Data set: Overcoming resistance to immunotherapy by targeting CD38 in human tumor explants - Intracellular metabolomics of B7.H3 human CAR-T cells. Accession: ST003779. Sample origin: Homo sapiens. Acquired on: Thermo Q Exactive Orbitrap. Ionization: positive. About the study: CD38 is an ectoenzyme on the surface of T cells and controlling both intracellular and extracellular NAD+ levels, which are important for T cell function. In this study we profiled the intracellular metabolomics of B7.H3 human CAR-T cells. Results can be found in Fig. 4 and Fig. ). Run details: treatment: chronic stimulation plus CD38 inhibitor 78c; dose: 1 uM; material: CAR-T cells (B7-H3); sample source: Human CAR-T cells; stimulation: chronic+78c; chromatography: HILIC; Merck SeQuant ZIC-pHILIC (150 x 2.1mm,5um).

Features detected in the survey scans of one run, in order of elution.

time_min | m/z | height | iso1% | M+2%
15.49 | 284.870 | 2.9e5 | - | -
15.59 | 119.082 | 1.8e6 | 4 | -
15.69 | 128.107 | 4.8e5 | - | -
16.11 | 276.196 | 2.9e5 | - | -
16.15 | 236.124 | 3.4e5 | - | -
16.39 | 261.121 | 4.8e5 | - | -
16.43 | 176.103 | 1.9e6 | 6 | -
16.43 | 351.938 | 3.0e5 | - | -
16.93 | 98.071 | 2.7e5 | - | -
17.01 | 163.072 | 2.2e6 | 6 | -
17.01 | 164.103 | 5.5e5 | - | -
17.01 | 198.001 | 2.5e5 | - | -
17.13 | 374.904 | 5.0e5 | 15 | -
17.13 | 244.933 | 2.7e5 | - | -
17.15 | 75.055 | 4.0e5 | - | -
17.15 | 119.040 | 2.5e5 | - | -
17.17 | 197.017 | 2.6e5 | - | -
17.29 | 202.217 | 1.5e6 | - | -
17.35 | 74.097 | 1.5e6 | - | -
17.35 | 105.066 | 5.9e5 | - | -
17.37 | 194.118 | 3.5e5 | - | -
17.39 | 143.040 | 8.6e5 | - | -
17.39 | 165.080 | 5.4e5 | - | -
17.41 | 165.093 | 3.4e5 | - | -
17.41 | 146.154 | 3.1e5 | - | -
17.43 | 344.893 | 2.5e5 | - | -
17.45 | 135.077 | 1.0e6 | - | -
17.45 | 148.061 | 8.9e5 | 5 | -
17.45 | 166.085 | 5.5e5 | 7 | -
17.45 | 147.077 | 3.3e5 | - | -
17.45 | 296.926 | 2.7e5 | - | -
17.45 | 266.915 | 2.6e5 | - | -
17.47 | 290.885 | 2.4e5 | - | -
17.49 | 98.072 | 1.1e6 | - | -
17.49 | 186.944 | 3.5e5 | - | -
17.49 | 202.922 | 2.4e5 | - | -
17.51 | 167.091 | 5.6e5 | - | -
17.55 | 269.061 | 5.4e5 | - | -
17.57 | 146.165 | 1.3e6 | - | -
17.57 | 194.115 | 1.2e6 | - | -
17.57 | 250.178 | 3.2e5 | - | -
17.57 | 191.084 | 3.0e5 | - | -
17.61 | 124.087 | 2.2e6 | - | -
17.67 | 128.943 | 5.2e5 | - | -
17.72 | 128.936 | 3.8e5 | - | -
17.76 | 128.915 | 1.5e6 | - | -
17.76 | 274.936 | 9.0e5 | - | -
17.76 | 102.974 | 5.2e5 | - | -
17.76 | 822.742 | 2.7e5 | - | -
17.78 | 128.947 | 2.1e6 | - | -
17.78 | 448.851 | 9.6e5 | - | -
17.78 | 833.785 | 8.3e5 | - | -
17.78 | 319.904 | 8.0e5 | - | -
17.78 | 659.779 | 7.0e5 | - | -
17.78 | 128.937 | 6.5e5 | - | -
17.78 | 466.843 | 5.9e5 | - | -
17.78 | 426.869 | 5.7e5 | - | -
17.78 | 758.821 | 5.7e5 | - | -
17.78 | 739.815 | 5.6e5 | 51 | -
17.78 | 539.848 | 5.5e5 | - | -
17.78 | 234.901 | 5.1e5 | - | -
17.78 | 761.797 | 4.1e5 | - | -
17.78 | 842.803 | 4.0e5 | - | -
17.78 | 234.823 | 3.6e5 | - | -
17.78 | 274.789 | 2.8e5 | - | -
17.82 | 694.848 | 1.7e6 | - | -
17.82 | 234.930 | 1.4e6 | - | -
17.82 | 968.778 | 1.2e6 | - | -
17.82 | 274.926 | 1.2e6 | - | -
17.82 | 866.760 | 8.6e5 | - | -
17.82 | 128.945 | 7.9e5 | - | -
17.82 | 531.833 | 6.7e5 | - | -
17.82 | 169.980 | 6.4e5 | - | -
17.82 | 813.776 | 6.1e5 | - | -
17.82 | 729.794 | 5.9e5 | - | -
17.82 | 848.721 | 5.3e5 | - | -
17.82 | 550.839 | 5.0e5 | - | -
17.82 | 168.954 | 4.9e5 | - | -
17.82 | 442.902 | 4.0e5 | - | -
17.82 | 709.785 | 3.7e5 | - | -
17.84 | 826.741 | 1.5e6 | - | -
17.84 | 610.866 | 1.4e6 | - | -
17.84 | 780.804 | 1.3e6 | - | -
17.84 | 464.859 | 1.2e6 | - | -
17.84 | 791.795 | 1.1e6 | - | -
17.84 | 778.831 | 1.1e6 | - | -
17.84 | 769.813 | 1.1e6 | - | -
17.84 | 749.803 | 8.7e5 | - | -
17.84 | 853.795 | 8.5e5 | - | -
17.84 | 603.821 | 7.2e5 | - | -
17.84 | 990.758 | 6.7e5 | - | -
17.84 | 937.777 | 5.3e5 | - | -
17.84 | 248.931 | 5.2e5 | - | -
17.84 | 731.754 | 5.0e5 | - | -
17.84 | 106.972 | 4.9e5 | - | -
17.84 | 292.921 | 4.9e5 | - | -
17.84 | 946.793 | 4.2e5 | - | -
17.84 | 793.766 | 3.9e5 | - | -
17.84 | 583.811 | 3.6e5 | - | -
17.84 | 948.766 | 3.5e5 | - | -
17.84 | 142.967 | 3.3e5 | - | -
17.84 | 75.201 | 2.8e5 | - | -
17.84 | 166.975 | 2.7e5 | - | -
17.84 | 822.750 | 2.4e5 | - | -
17.86 | 928.760 | 1.9e6 | 14 | -
17.86 | 707.812 | 1.5e6 | - | -
17.86 | 864.786 | 9.0e5 | - | -
17.86 | 623.829 | 9.0e5 | - | -
17.86 | 696.821 | 9.0e5 | - | -
17.86 | 718.803 | 8.6e5 | - | -
17.86 | 932.705 | 8.0e5 | - | -
17.86 | 665.821 | 7.4e5 | - | -
17.86 | 875.776 | 7.1e5 | - | -
17.86 | 634.820 | 7.1e5 | - | -
17.86 | 643.839 | 6.9e5 | - | -
17.86 | 541.821 | 6.9e5 | - | -
17.86 | 954.685 | 6.8e5 | - | -
17.86 | 870.703 | 6.7e5 | - | -
17.86 | 802.785 | 6.6e5 | - | -
17.86 | 910.722 | 5.7e5 | - | -
17.86 | 612.839 | 5.5e5 | - | -
17.86 | 572.807 | 5.3e5 | - | -
17.86 | 895.785 | 5.3e5 | - | -
17.86 | 897.757 | 5.2e5 | - | -
17.86 | 824.766 | 4.6e5 | - | -
17.86 | 104.008 | 4.4e5 | - | -
17.86 | 317.916 | 4.3e5 | - | -
17.86 | 740.785 | 3.8e5 | - | -
17.86 | 70.754 | 2.7e5 | - | -
17.86 | 360.897 | 2.7e5 | - | -
17.86 | 72.758 | 2.4e5 | - | -
17.88 | 698.767 | 2.1e6 | - | -
17.88 | 242.285 | 2.0e6 | 18 | -
17.88 | 844.776 | 1.6e6 | - | -
17.88 | 811.804 | 1.1e6 | - | -
17.88 | 581.839 | 9.0e5 | - | -
17.88 | 605.793 | 8.0e5 | - | -
17.88 | 685.829 | 7.5e5 | - | -
17.88 | 499.829 | 7.4e5 | - | -
17.88 | 866.727 | 6.6e5 | - | -
17.88 | 656.803 | 6.3e5 | - | -
17.88 | 950.740 | 6.3e5 | - | -
17.88 | 711.757 | 5.3e5 | - | -
17.88 | 687.802 | 5.2e5 | - | -
17.88 | 917.767 | 5.2e5 | - | -
17.88 | 561.829 | 4.9e5 | - | -
17.88 | 784.735 | 4.9e5 | - | -
17.88 | 751.775 | 4.8e5 | - | -
17.88 | 519.839 | 4.4e5 | - | -
17.88 | 413.266 | 3.7e5 | - | -
17.88 | 815.748 | 3.6e5 | - | -
17.88 | 209.973 | 3.5e5 | - | -
17.88 | 677.313 | 3.3e5 | - | -
17.88 | 550.871 | 2.8e5 | - | -
17.88 | 532.835 | 2.5e5 | - | -
17.88 | 70.753 | 2.4e5 | - | -
17.90 | 742.758 | 1.8e6 | - | -
17.90 | 727.822 | 9.0e5 | - | -
17.90 | 625.789 | 7.1e5 | - | -
17.90 | 601.848 | 5.9e5 | - | -
17.90 | 699.797 | 5.4e5 | 69 | -
17.90 | 645.812 | 5.3e5 | - | -
17.90 | 855.767 | 4.6e5 | - | -
17.90 | 549.869 | 4.6e5 | - | -
17.90 | 817.721 | 4.4e5 | - | -
17.90 | 527.888 | 4.0e5 | - | -
17.90 | 886.766 | 3.8e5 | - | -
17.90 | 837.722 | 3.6e5 | - | -
17.92 | 678.771 | 6.4e5 | - | -
17.92 | 435.856 | 3.9e5 | - | -
17.93 | 320.905 | 4.6e5 | - | -
17.93 | 674.838 | 4.4e5 | - | -
17.93 | 128.966 | 3.6e5 | - | -
17.93 | 834.287 | 3.4e5 | - | -
17.95 | 128.915 | 1.3e6 | - | -
17.95 | 105.042 | 1.1e6 | - | -
17.95 | 771.785 | 5.2e5 | - | -
17.95 | 862.812 | 4.5e5 | - | -
17.95 | 359.896 | 3.4e5 | - | -
17.95 | 186.957 | 2.8e5 | - | -
17.99 | 128.994 | 1.0e6 | - | -
17.99 | 212.033 | 9.6e5 | - | -
17.99 | 357.909 | 2.5e5 | - | -
18.01 | 128.938 | 4.0e5 | - | -
18.01 | 128.941 | 3.3e5 | - | -
18.03 | 128.960 | 2.0e6 | - | -
18.03 | 234.908 | 7.5e5 | - | -
18.05 | 144.928 | 2.3e6 | - | -
18.07 | 378.880 | 2.9e5 | - | -
18.07 | 286.928 | 2.5e5 | - | -
18.07 | 484.896 | 2.3e5 | - | -
18.09 | 234.077 | 2.2e6 | - | -
18.09 | 128.972 | 2.9e5 | - | -
18.11 | 83.061 | 9.6e5 | - | -
18.11 | 180.964 | 5.3e5 | - | -
18.20 | 396.849 | 1.2e6 | 5 | 7
18.20 | 140.972 | 6.0e5 | - | -
18.20 | 268.903 | 2.8e5 | - | -
18.20 | 292.883 | 2.5e5 | - | -
18.22 | 184.920 | 1.8e6 | - | -
